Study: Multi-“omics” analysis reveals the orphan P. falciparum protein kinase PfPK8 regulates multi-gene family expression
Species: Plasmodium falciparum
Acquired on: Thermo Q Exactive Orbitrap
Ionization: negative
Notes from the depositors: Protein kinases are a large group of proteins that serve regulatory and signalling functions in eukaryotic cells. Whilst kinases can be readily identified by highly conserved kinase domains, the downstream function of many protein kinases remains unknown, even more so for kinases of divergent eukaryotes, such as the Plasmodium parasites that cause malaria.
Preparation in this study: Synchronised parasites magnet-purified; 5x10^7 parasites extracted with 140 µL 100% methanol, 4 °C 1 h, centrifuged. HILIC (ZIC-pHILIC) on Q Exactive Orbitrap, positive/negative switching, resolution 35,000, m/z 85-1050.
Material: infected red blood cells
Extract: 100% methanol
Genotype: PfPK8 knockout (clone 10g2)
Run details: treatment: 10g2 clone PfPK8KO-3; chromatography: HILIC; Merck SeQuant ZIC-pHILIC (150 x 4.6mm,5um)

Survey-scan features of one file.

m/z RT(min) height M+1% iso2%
513.146 9.22 1.3e5 - -
852.491 9.22 7.1e4 - -
95.954 9.24 7.7e4 - -
1026.644 9.25 1.4e5 - -
983.655 9.25 7.7e4 - -
114.056 9.27 1.7e5 - -
134.865 9.27 7.5e4 - -
516.331 9.29 1.5e5 - -
237.151 9.29 7.6e4 - -
91.028 9.30 1.3e5 - -
87.618 9.30 1.0e5 - -
499.252 9.30 9.7e4 - -
328.045 9.30 9.5e4 - -
237.137 9.32 3.4e5 - -
94.980 9.32 1.9e5 - -
650.319 9.32 9.0e4 - -
238.069 9.33 1.2e5 - -
251.070 9.33 1.1e5 - -
475.119 9.33 9.8e4 - -
296.137 9.35 7.7e4 - -
253.131 9.36 1.2e5 - -
203.104 9.36 8.4e4 - -
89.030 9.40 2.9e5 - -
121.041 9.40 7.4e4 - -
89.019 9.44 2.4e5 - -
89.033 9.44 1.2e5 - -
269.248 9.44 9.7e4 - -
93.973 9.46 1.1e5 - -
955.626 9.46 7.5e4 - -
205.606 9.48 1.2e5 - -
217.083 9.49 2.9e5 - -
412.220 9.51 2.4e5 - -
89.030 9.51 1.9e5 - -
455.182 9.51 1.7e5 - -
99.045 9.51 9.7e4 - -
386.237 9.54 1.2e5 - -
114.056 9.55 1.2e5 - -
244.130 9.58 1.7e5 - -
475.263 9.58 1.7e5 - -
112.994 9.58 1.5e5 - -
498.175 9.60 1.4e5 - -
201.114 9.60 1.1e5 - -
499.171 9.65 5.2e4 - -
185.082 9.65 5.1e4 - -
275.047 9.66 1.2e5 - -
134.047 9.68 9.4e4 - -
236.995 9.69 1.3e5 - -
690.496 9.69 6.7e4 - -
873.669 9.69 5.2e4 - -
237.044 9.71 2.8e5 - -
579.282 9.71 1.8e5 31 -
713.478 9.71 1.3e5 - -
637.349 9.71 1.1e5 - -
740.516 9.73 2.3e5 54 -
159.067 9.73 1.1e5 - -
269.249 9.73 5.1e4 - -
341.183 9.74 4.8e5 - -
134.866 9.76 1.0e5 - -
475.119 9.77 1.9e5 - -
93.973 9.77 1.3e5 - -
372.222 9.77 1.2e5 - -
143.035 9.77 9.4e4 - -
342.186 9.79 1.2e5 - -
624.336 9.79 5.2e4 - -
155.010 9.81 2.3e5 - -
317.126 9.82 2.4e5 - -
93.973 9.82 1.5e5 - -
112.977 9.82 1.5e5 - -
171.103 9.82 1.4e5 - -
712.492 9.84 1.3e5 - -
185.106 9.85 1.8e5 - -
237.045 9.87 4.0e5 - -
236.999 9.87 9.4e4 - -
738.508 9.87 8.7e4 - -
482.164 9.89 1.6e5 - -
147.030 9.89 1.0e5 - -
105.936 9.89 8.0e4 - -
103.999 9.89 5.6e4 - -
233.155 9.92 1.5e5 - -
398.204 9.92 1.2e5 - -
239.061 9.95 1.2e5 - -
157.051 9.95 8.7e4 - -
237.038 9.96 2.1e5 - -
128.025 9.96 1.5e5 - -
421.220 9.98 5.7e4 - -
152.018 9.98 5.6e4 - -
357.090 9.99 1.3e5 - -
325.184 9.99 5.8e4 - -
774.532 9.99 5.5e4 - -
495.250 9.99 5.4e4 - -
655.285 10.01 1.8e5 - -
100.985 10.01 1.6e5 - -
259.130 10.02 1.7e5 - -
486.196 10.04 1.8e5 - -
513.146 10.04 1.5e5 - -
164.035 10.06 2.3e5 - -
205.159 10.06 1.7e5 - -
294.178 10.06 6.5e4 - -
128.045 10.07 1.3e5 - -
731.544 10.07 1.0e5 - -
87.045 10.07 5.1e4 - -
129.039 10.09 4.2e5 - -
637.349 10.09 5.3e4 - -
784.513 10.09 5.2e4 - -
609.318 10.10 1.7e5 - -
327.167 10.10 1.3e5 - -
1027.646 10.10 5.2e4 - -
792.554 10.12 9.8e4 - -
308.125 10.12 9.3e4 - -
735.270 10.13 1.9e5 - -
136.029 10.13 9.5e4 - -
848.604 10.15 1.3e5 - -
373.130 10.16 5.0e5 26 -
364.819 10.16 1.6e5 - -
219.176 10.16 1.1e5 - -
761.517 10.16 1.1e5 - -
147.030 10.16 9.0e4 - -
837.544 10.16 5.5e4 - -
173.045 10.16 5.2e4 - -
917.601 10.18 1.7e5 - -
93.973 10.18 1.5e5 - -
332.147 10.18 1.4e5 - -
212.075 10.20 2.6e5 - -
740.514 10.20 2.2e5 - -
548.235 10.20 1.3e5 - -
135.945 10.20 5.3e4 - -
132.868 10.21 1.4e5 - -
134.865 10.21 1.3e5 - -
1096.471 10.21 9.5e4 - -
822.585 10.21 9.4e4 - -
365.154 10.23 1.3e5 - -
230.115 10.23 9.0e4 - -
547.733 10.24 2.7e5 - -
237.144 10.26 1.9e5 - -
144.030 10.27 4.9e5 - -
623.334 10.27 2.1e5 - -
489.304 10.27 1.8e5 - -
112.979 10.27 1.3e5 - -
176.002 10.27 9.3e4 - -
88.040 10.27 5.7e4 - -
87.618 10.27 5.1e4 - -
382.130 10.29 1.1e5 - -
121.041 10.29 5.3e4 - -
91.040 10.30 1.9e5 - -
237.159 10.30 1.3e5 - -
185.082 10.30 5.8e4 - -
237.038 10.32 3.5e5 - -
126.020 10.32 2.0e5 - -
93.973 10.32 1.8e5 - -
127.897 10.32 6.7e4 - -
624.336 10.34 6.3e4 - -
691.431 10.37 3.2e5 - -
475.262 10.38 3.0e5 - -
382.174 10.38 1.5e5 - -
212.836 10.38 5.8e4 - -
1189.988 10.40 1.5e5 - -
954.391 10.43 1.7e5 - -
136.007 10.48 2.8e5 - -
1191.487 10.48 2.2e5 - -
237.002 10.48 1.6e5 - -
125.900 10.51 3.6e5 - -
241.091 10.51 2.0e5 - -
384.144 10.51 1.1e5 - -
118.798 10.51 8.4e4 - -
1190.489 10.52 4.4e5 - -
106.981 10.52 8.9e4 - -
441.167 10.54 2.7e5 - -
93.973 10.55 3.5e5 - -
239.078 10.55 1.5e5 - -
1189.486 10.57 5.0e5 - -
954.623 10.57 1.8e5 - -
740.521 10.58 2.1e5 - -
417.199 10.60 2.8e5 - -
237.138 10.62 4.4e5 - -
112.994 10.63 1.6e5 - -
129.092 10.63 1.5e5 - -
475.100 10.63 1.4e5 - -
279.233 10.63 1.2e5 - -
473.208 10.65 1.5e5 - -
205.160 10.65 1.5e5 - -
655.298 10.65 1.1e5 - -
689.486 10.65 7.6e4 - -
185.106 10.66 9.2e4 - -
609.317 10.68 1.3e5 21 -
384.144 10.68 9.0e4 - -
105.936 10.68 9.0e4 - -
173.046 10.68 8.4e4 - -
735.270 10.69 2.0e5 45 -
241.217 10.69 1.1e5 - -
208.096 10.69 7.0e4 - -
714.510 10.71 1.9e5 31 -
373.172 10.71 1.2e5 - -
1026.642 10.71 9.1e4 73 -
122.976 10.71 7.4e4 - -
221.155 10.71 6.4e4 - -
471.177 10.72 2.2e5 - -
513.146 10.72 1.5e5 - -
873.671 10.72 7.5e4 - -
335.068 10.72 7.4e4 - -
624.337 10.72 6.7e4 - -
237.185 10.72 5.5e4 - -
140.986 10.72 5.2e4 - -
982.653 10.74 7.3e4 - -
237.045 10.74 7.2e4 - -
637.349 10.74 6.9e4 - -
497.228 10.75 2.3e5 25 -
448.180 10.75 2.3e5 29 -
275.047 10.75 1.4e5 - -
688.493 10.75 8.4e4 - -
607.350 10.75 7.7e4 - -
512.203 10.75 6.1e4 - -
570.245 10.75 5.6e4 - -
112.994 10.77 1.2e5 - -
419.171 10.77 1.0e5 - -
658.263 10.77 7.8e4 23 -
848.601 10.77 7.6e4 - -
101.736 10.77 5.3e4 - -
554.250 10.79 8.7e4 - -
513.209 10.79 7.7e4 - -
260.076 10.79 6.3e4 - -
483.214 10.79 5.4e4 - -
620.272 10.81 3.7e5 32 -
130.097 10.81 1.9e5 - -
730.539 10.81 1.6e5 - -
766.539 10.81 1.5e5 - -
505.172 10.81 1.3e5 - -
701.513 10.81 7.5e4 - -
293.115 10.81 7.0e4 - -
127.897 10.81 6.6e4 - -
121.041 10.81 6.4e4 - -
214.833 10.81 5.2e4 - -
130.075 10.82 2.0e5 - -
113.036 10.82 1.2e5 - -
768.553 10.82 8.7e4 - -
274.104 10.82 7.7e4 - -
774.533 10.82 7.7e4 - -
791.552 10.82 5.7e4 - -
88.040 10.82 5.3e4 - -
676.334 10.82 5.2e4 54 -
226.165 10.84 1.3e5 24 -
812.543 10.84 1.1e5 - -
143.071 10.84 7.7e4 - -
135.031 10.85 3.8e5 8 -
810.529 10.85 2.2e5 - -
420.164 10.85 2.0e5 - -
702.511 10.85 1.0e5 53 -
731.543 10.85 8.3e4 - -
820.571 10.85 7.9e4 - -
767.543 10.85 7.9e4 - -
794.560 10.85 5.9e4 - -
269.249 10.85 5.9e4 - -
712.493 10.85 5.7e4 - -
316.152 10.87 4.6e5 17 -
241.156 10.87 2.1e5 - -
144.067 10.87 1.8e5 - -
718.531 10.87 1.8e5 - -
746.562 10.87 1.7e5 - -
279.099 10.87 1.7e5 17 -
330.167 10.87 1.6e5 - -
158.029 10.87 5.1e4 - -
130.077 10.88 3.0e5 - -
112.977 10.88 1.7e5 - -
130.101 10.88 1.5e5 - -
112.996 10.88 8.1e4 - -
452.332 10.92 4.5e5 17 -
678.500 10.92 3.1e5 23 -
741.495 10.92 1.9e5 - -
716.476 10.92 7.9e4 - -
389.168 10.92 7.5e4 - -
544.290 10.92 6.9e4 36 -
399.250 10.93 2.1e5 27 -
364.163 10.93 6.6e4 - -
438.236 10.95 5.0e5 29 -
190.583 10.95 2.8e5 18 -
404.156 10.95 1.9e5 - -
822.585 10.95 8.4e4 - -
461.205 10.95 7.1e4 - -
187.098 10.96 1.4e5 - -
382.121 10.99 6.5e4 - -
211.145 10.99 5.6e4 - -
112.979 11.01 1.3e5 - -
792.554 11.01 8.8e4 - -
112.997 11.01 7.9e4 - -
875.685 11.01 7.7e4 55 -
219.175 11.03 8.2e4 - -
219.099 11.05 2.0e5 - -
475.190 11.06 1.7e5 - -
237.065 11.06 1.1e5 - -
469.205 11.06 5.1e4 - -
159.077 11.08 2.6e5 - -
152.996 11.08 8.1e4 - -
437.168 11.09 4.9e5 23 -
229.156 11.11 6.5e4 - -
101.024 11.11 6.2e4 - -
716.476 11.11 6.1e4 - -
227.104 11.13 1.3e5 - -
570.245 11.13 5.8e4 - -
120.046 11.13 5.3e4 - -
396.189 11.15 1.1e5 28 -
130.051 11.15 5.8e4 - -
245.114 11.16 5.1e5 11 -
885.549 11.16 7.1e4 - -
189.088 11.19 3.5e5 9 -
333.150 11.19 2.8e5 21 -
296.136 11.19 2.5e5 13 -
787.533 11.19 1.6e5 - -
293.114 11.19 1.1e5 - -
784.150 11.21 1.9e5 34 -
354.129 11.21 9.6e4 - -
116.929 11.21 5.6e4 - -
165.570 11.23 1.6e5 21 -
423.152 11.24 9.4e4 26 -
130.098 11.26 1.1e5 - -
314.136 11.26 6.4e4 - -
130.074 11.26 6.2e4 - -
227.140 11.26 5.4e4 - -
290.099 11.26 5.1e4 - -
213.161 11.29 1.6e5 - -
130.078 11.29 9.9e4 - -
103.015 11.29 8.3e4 - -
714.478 11.31 2.2e5 - -
143.083 11.33 1.7e5 - -
130.079 11.33 9.7e4 - -
193.072 11.33 8.9e4 - -
516.331 11.33 5.2e4 - -
514.215 11.34 1.0e5 - -
242.078 11.34 5.6e4 - -
215.093 11.36 6.7e4 - -
260.133 11.36 5.4e4 - -
114.038 11.36 5.2e4 - -
112.978 11.38 1.2e5 - -
750.545 11.38 5.4e4 - -
513.210 11.39 3.3e5 - -
811.532 11.39 9.5e4 - -
716.476 11.39 7.0e4 - -
672.337 11.41 8.1e4 36 -
269.076 11.41 5.5e4 - -
185.111 11.44 1.4e5 - -
112.994 11.44 1.4e5 - -
893.609 11.44 7.2e4 - -
302.136 11.44 6.7e4 - -
215.126 11.44 5.9e4 - -
214.145 11.44 5.4e4 - -
185.080 11.44 5.4e4 - -
417.163 11.46 7.7e4 - -
255.110 11.46 5.9e4 - -
369.251 11.47 9.9e4 - -
207.075 11.47 7.2e4 - -
171.078 11.50 1.6e5 - -
112.994 11.50 1.2e5 - -
469.205 11.50 7.8e4 - -
260.089 11.52 3.3e5 14 -
353.158 11.52 2.0e5 20 -
667.440 11.54 8.2e4 46 -
112.996 11.56 7.6e4 - -
112.977 11.57 1.5e5 - -
534.197 11.57 1.3e5 24 -
653.331 11.57 9.3e4 - -
105.019 11.57 6.5e4 - -
241.038 11.59 7.6e4 - -
99.045 11.59 6.1e4 - -
445.213 11.59 5.6e4 - -
225.065 11.62 2.5e5 13 -
91.022 11.62 5.5e4 - -
444.210 11.64 2.2e5 - -
112.993 11.64 1.2e5 - -
414.171 11.64 7.3e4 - -
617.356 11.64 6.8e4 - -
177.041 11.65 1.4e5 - -
389.167 11.70 7.9e4 - -
577.772 11.70 5.9e4 - -
245.114 11.74 3.6e5 10 -
121.030 11.75 3.1e5 - -
112.977 11.75 1.4e5 - -
246.062 11.75 9.9e4 - -
144.976 11.75 9.0e4 - -
216.099 11.75 8.5e4 - -
496.216 11.75 8.1e4 - -
181.072 11.79 3.0e5 - -
892.406 11.79 2.0e5 51 -
253.086 11.80 3.1e5 - -
445.699 11.80 1.5e5 42 -
296.797 11.80 1.3e5 50 -
855.364 11.80 7.3e4 60 -
384.845 11.80 5.8e4 - -
243.082 11.80 5.6e4 - -
100.986 11.82 2.2e5 - -
427.178 11.83 5.4e4 - -
110.036 11.85 1.3e5 - -
135.945 11.85 5.3e4 - -
246.109 11.87 9.7e4 - -
152.019 11.87 9.5e4 - -
119.050 11.87 6.0e4 - -
718.306 11.88 2.5e5 - -
173.082 11.88 1.1e5 - -
358.649 11.88 9.4e4 - -
167.058 11.88 6.0e4 - -
116.960 11.90 1.1e5 - -
243.062 11.90 5.8e4 - -
160.949 11.92 6.9e4 - -
